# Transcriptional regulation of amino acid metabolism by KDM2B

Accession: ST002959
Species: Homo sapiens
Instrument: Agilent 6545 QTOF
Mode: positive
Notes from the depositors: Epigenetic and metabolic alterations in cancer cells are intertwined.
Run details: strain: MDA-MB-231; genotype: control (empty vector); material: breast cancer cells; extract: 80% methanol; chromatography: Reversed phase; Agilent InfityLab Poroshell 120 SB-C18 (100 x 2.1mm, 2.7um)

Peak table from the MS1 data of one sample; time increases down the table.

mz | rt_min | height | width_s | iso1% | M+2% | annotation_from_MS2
442.4405 | 17.72 | 2.0e6 | 64 | - | - |
88.0760 | 17.74 | 8.0e6 | 34 | - | - |
104.1070 | 17.75 | 4.4e6 | 3 | - | - |
482.4038 | 17.75 | 1.8e6 | 11 | - | - |
446.4166 | 17.76 | 1.8e6 | 4 | - | - |
526.4312 | 17.77 | 2.4e6 | 10 | - | - |
576.5184 | 17.79 | 2.6e6 | 82 | 46 | 19 |
427.4326 | 17.84 | 8.4e8 | 102 | 33 | - |
548.4891 | 17.84 | 1.7e8 | 75 | 44 | 10 |
411.4015 | 17.84 | 1.0e8 | 96 | - | - |
559.4927 | 17.84 | 7.2e7 | 66 | - | - |
436.4315 | 17.84 | 4.6e7 | 108 | 31 | - |
256.2623 | 17.84 | 4.4e6 | 4 | 16 | - | Palmitamide, C16H33NO [M+H]+
671.5633 | 17.84 | 2.3e6 | 53 | - | - |
626.4656 | 17.84 | 2.0e6 | 49 | - | - |
476.4127 | 17.84 | 1.5e6 | 73 | 32 | - |
433.3300 | 17.85 | 5.4e6 | 38 | 33 | - |
456.4585 | 17.85 | 4.7e6 | 45 | 32 | - |
446.4368 | 17.87 | 2.4e6 | 27 | - | - |
525.4878 | 17.93 | 2.7e6 | 63 | 38 | - |
560.4950 | 17.94 | 3.0e7 | 66 | - | - |
532.4629 | 17.94 | 4.4e6 | 68 | 21 | 15 |
200.1638 | 17.94 | 1.9e6 | 5 | 20 | - | C11H22NO2+
412.4045 | 17.95 | 3.0e7 | 91 | - | - |
513.4464 | 17.95 | 6.2e6 | 66 | 42 | - |
588.5559 | 17.95 | 3.5e6 | 52 | 47 | - |
414.4201 | 17.95 | 1.9e6 | 58 | - | - |
522.4361 | 17.95 | 1.5e6 | 37 | - | - |
903.8214 | 17.96 | 1.8e6 | 46 | 48 | - |
808.8178 | 17.96 | 1.8e6 | 62 | - | - |
545.4776 | 17.98 | 3.9e7 | 66 | 42 | - |
527.4635 | 17.98 | 1.1e7 | 66 | - | - |
666.5337 | 17.98 | 4.3e6 | 49 | 55 | - |
1089.8789 | 17.98 | 2.3e6 | 36 | - | - |
632.3895 | 17.98 | 1.8e6 | 41 | - | - |
347.3323 | 17.98 | 1.5e6 | 98 | - | - |
430.4436 | 17.99 | 3.0e7 | 80 | - | - |
553.4420 | 17.99 | 9.7e6 | 51 | - | - |
483.4575 | 17.99 | 2.6e6 | 72 | - | - |
470.4742 | 17.99 | 1.8e6 | 53 | - | - |
508.4198 | 18.00 | 1.5e6 | 64 | - | - |
348.3095 | 18.02 | 8.9e6 | 4 | 24 | 3 | C19H42NO4+
331.2835 | 18.02 | 7.0e6 | 4 | 21 | - |
104.1070 | 18.02 | 3.2e6 | 9 | - | - |
353.2647 | 18.02 | 2.5e6 | 4 | 17 | - |
313.2726 | 18.02 | 1.8e6 | 4 | 21 | - |
561.4956 | 18.03 | 7.2e6 | 66 | - | - |
528.4673 | 18.03 | 5.1e6 | 65 | - | - |
554.4467 | 18.03 | 4.0e6 | 56 | - | - |
431.4467 | 18.04 | 8.6e6 | 79 | - | - |
366.3719 | 18.06 | 1.7e6 | 9 | 36 | - |
316.3105 | 18.07 | 3.5e6 | 92 | - | - |
496.4191 | 18.09 | 1.9e6 | 7 | 23 | - |
664.4557 | 18.10 | 8.5e6 | 62 | - | - |
87.0808 | 18.10 | 5.7e6 | 75 | - | - |
540.4463 | 18.10 | 1.8e6 | 8 | 41 | - |
1090.8772 | 18.10 | 1.8e6 | 40 | - | - |
585.5079 | 18.10 | 1.6e6 | 61 | - | - |
531.4621 | 18.11 | 1.2e7 | 70 | - | - |
680.4787 | 18.11 | 4.7e6 | 90 | - | - |
631.3852 | 18.11 | 3.7e6 | 44 | - | - |
562.5035 | 18.14 | 6.3e6 | 77 | 43 | - |
547.4787 | 18.14 | 3.3e6 | 66 | - | - |
902.8170 | 18.14 | 2.5e6 | 47 | - | - |
166.9846 | 18.14 | 2.3e6 | 99 | - | - |
372.3732 | 18.15 | 6.6e6 | 92 | - | - |
413.4186 | 18.15 | 5.1e6 | 112 | - | - |
736.5393 | 18.15 | 3.1e6 | 46 | - | - |
709.5128 | 18.15 | 2.6e6 | 55 | 30 | - |
681.4818 | 18.15 | 2.4e6 | 90 | - | - |
438.4398 | 18.15 | 2.1e6 | 45 | - | - |
825.8268 | 18.16 | 8.4e6 | 86 | 64 | - |
807.8152 | 18.16 | 3.0e6 | 66 | - | - |
455.4263 | 18.16 | 2.6e6 | 86 | - | - |
403.2500 | 18.20 | 5.4e6 | 8 | 21 | 8 |
104.1070 | 18.20 | 4.6e6 | 3 | - | - |
371.3696 | 18.23 | 2.8e7 | 99 | - | - |
315.3066 | 18.23 | 1.7e7 | 101 | - | - |
827.8284 | 18.23 | 2.2e6 | 92 | - | - |
441.4463 | 18.27 | 2.2e6 | 4 | - | - |
101.0963 | 18.27 | 1.6e6 | 51 | - | - |
663.4515 | 18.28 | 2.0e7 | 59 | - | - |
708.5102 | 18.28 | 5.4e6 | 48 | - | - |
665.4578 | 18.28 | 2.2e6 | 58 | - | - |
737.5447 | 18.28 | 1.6e6 | 45 | - | - |
175.9847 | 18.39 | 2.3e6 | 105 | - | - |
104.1070 | 18.42 | 6.4e6 | 3 | - | - |
88.1124 | 18.49 | 7.3e6 | 35 | - | - |
181.0376 | 18.59 | 2.8e6 | 39 | - | - |
294.9411 | 18.59 | 1.7e6 | 35 | - | - |
154.9553 | 18.66 | 2.3e6 | 55 | - | - |
262.9150 | 18.66 | 1.7e6 | 36 | 5 | - |
116.9857 | 18.68 | 5.2e6 | 44 | - | - |
149.0119 | 18.70 | 1.4e7 | 42 | - | - |
163.9872 | 18.70 | 1.7e6 | 60 | - | - |
141.9581 | 18.81 | 6.1e6 | 58 | - | - |
173.9843 | 18.82 | 2.2e7 | 55 | 4 | - |
197.0100 | 18.82 | 7.0e6 | 42 | - | - |
160.0051 | 18.82 | 4.1e6 | 46 | - | - |
127.9790 | 18.83 | 3.6e6 | 44 | - | - |
